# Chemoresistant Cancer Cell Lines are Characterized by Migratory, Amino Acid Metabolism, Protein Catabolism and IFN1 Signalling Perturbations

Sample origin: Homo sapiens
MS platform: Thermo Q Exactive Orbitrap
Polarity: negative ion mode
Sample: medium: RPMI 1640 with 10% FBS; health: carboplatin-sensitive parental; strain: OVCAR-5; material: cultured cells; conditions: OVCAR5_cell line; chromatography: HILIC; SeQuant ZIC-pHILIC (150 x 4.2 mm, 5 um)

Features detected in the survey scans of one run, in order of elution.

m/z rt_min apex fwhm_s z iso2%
207.0506 12.49 7.2e5 7 - -
149.0450 12.49 5.2e5 9 - -
221.7888 12.49 4.3e5 9 - -
287.7973 12.49 2.5e5 24 - -
145.9414 12.51 3.7e5 7 - -
176.0713 12.51 3.4e5 40 - -
276.7135 12.51 3.3e5 15 - -
331.8813 12.52 2.0e6 12 - -
167.0322 12.52 1.9e6 13 - -
422.8116 12.52 1.3e6 11 - -
127.0400 12.52 1.2e6 12 - -
301.7668 12.52 9.2e5 29 - -
148.0582 12.52 6.5e5 9 - -
229.7906 12.52 4.6e5 42 - -
355.0280 12.52 4.4e5 11 - -
103.9987 12.52 2.9e5 7 - -
206.9719 12.54 1.1e6 11 - -
335.8768 12.54 1.0e6 11 - -
424.8097 12.54 9.3e5 10 - -
305.7628 12.54 9.2e5 83 - -
420.8139 12.54 8.7e5 10 - -
272.9964 12.54 6.8e5 11 - -
229.0326 12.54 5.9e5 11 - -
513.7414 12.54 3.9e5 8 - -
511.7438 12.54 3.7e5 7 - -
312.9892 12.54 3.5e5 10 - -
223.8096 12.54 3.2e5 8 - -
207.0245 12.55 1.0e6 10 - -
340.8468 12.55 9.2e5 12 - -
353.0297 12.55 8.8e5 9 - -
145.0950 12.55 7.9e5 12 - -
208.8334 12.55 3.0e5 23 - -
342.8447 12.57 1.6e6 10 - -
344.8423 12.57 8.6e5 12 - -
208.9701 12.57 5.6e5 5 - -
334.6570 12.58 2.1e6 38 - -
336.6546 12.58 7.5e5 38 - -
528.4559 12.58 6.3e5 11 - -
251.1009 12.58 3.2e5 7 - -
572.0792 12.58 3.1e5 13 - -
328.6642 12.60 1.3e6 16 - -
532.4517 12.60 4.8e5 11 - -
662.1011 12.60 3.6e5 35 - -
145.0247 12.60 3.6e5 5 - -
296.7802 12.60 3.0e5 4 - -
212.8446 12.60 2.9e5 6 - -
96.9353 12.63 1.4e6 46 - -
530.4528 12.63 5.8e5 12 - -
218.8279 12.63 5.0e5 50 - -
384.6996 12.63 3.8e5 14 - -
432.5548 12.63 3.3e5 6 - -
203.8537 12.63 3.0e5 68 - -
293.1756 12.65 3.5e5 43 - -
183.1385 12.65 2.7e5 6 - -
238.7561 12.66 1.7e6 51 - -
314.6947 12.66 3.0e5 11 - -
526.4586 12.66 3.0e5 9 - -
216.7951 12.68 2.8e6 41 - -
312.6956 12.68 4.3e5 33 - -
168.0775 12.69 3.8e5 14 - -
205.8518 12.69 3.5e5 82 - -
303.7301 12.69 3.3e5 54 - -
430.5577 12.69 3.2e5 13 - -
105.0191 12.72 7.5e5 12 - -
232.9278 12.72 4.3e5 15 - -
222.0978 12.74 7.6e5 12 - -
116.0714 12.75 8.8e5 74 - -
290.0878 12.75 4.2e5 21 - -
234.9256 12.77 3.5e5 12 - -
348.0049 12.83 4.5e5 18 - -
305.7280 12.83 2.9e5 58 - -
277.9646 12.83 2.9e5 16 - -
203.8142 12.83 2.9e5 5 - -
453.9693 12.84 3.2e5 16 - -
205.8164 12.84 2.8e5 11 - -
190.0936 12.86 1.3e6 15 - -
175.0608 12.86 3.5e5 25 - -
278.7107 12.86 3.1e5 41 - -
134.8545 12.86 2.5e5 7 - -
308.0124 12.87 1.0e6 15 - -
519.9403 12.87 5.5e5 15 - -
242.0407 12.89 1.2e6 15 1 -
413.9763 12.89 6.1e5 15 - -
354.4401 12.90 3.1e5 11 - -
427.4182 12.90 2.7e5 20 - -
171.0659 12.90 2.7e5 29 - -
460.4040 12.90 2.5e5 15 - -
323.6938 12.92 5.0e5 48 - -
173.0434 12.92 2.9e5 22 - -
374.4360 12.93 4.0e5 7 - -
173.0928 12.96 7.3e5 15 - -
407.4220 12.96 3.5e5 15 - -
325.6913 12.96 2.9e5 31 - -
212.0754 12.96 2.9e5 15 - -
245.0428 13.04 2.4e6 11 1 -
218.7927 13.04 7.7e5 37 - -
267.0247 13.04 3.7e5 12 - -
159.8865 13.05 5.1e5 33 - -
205.8655 13.10 3.1e5 6 - -
321.6961 13.13 5.3e5 45 - -
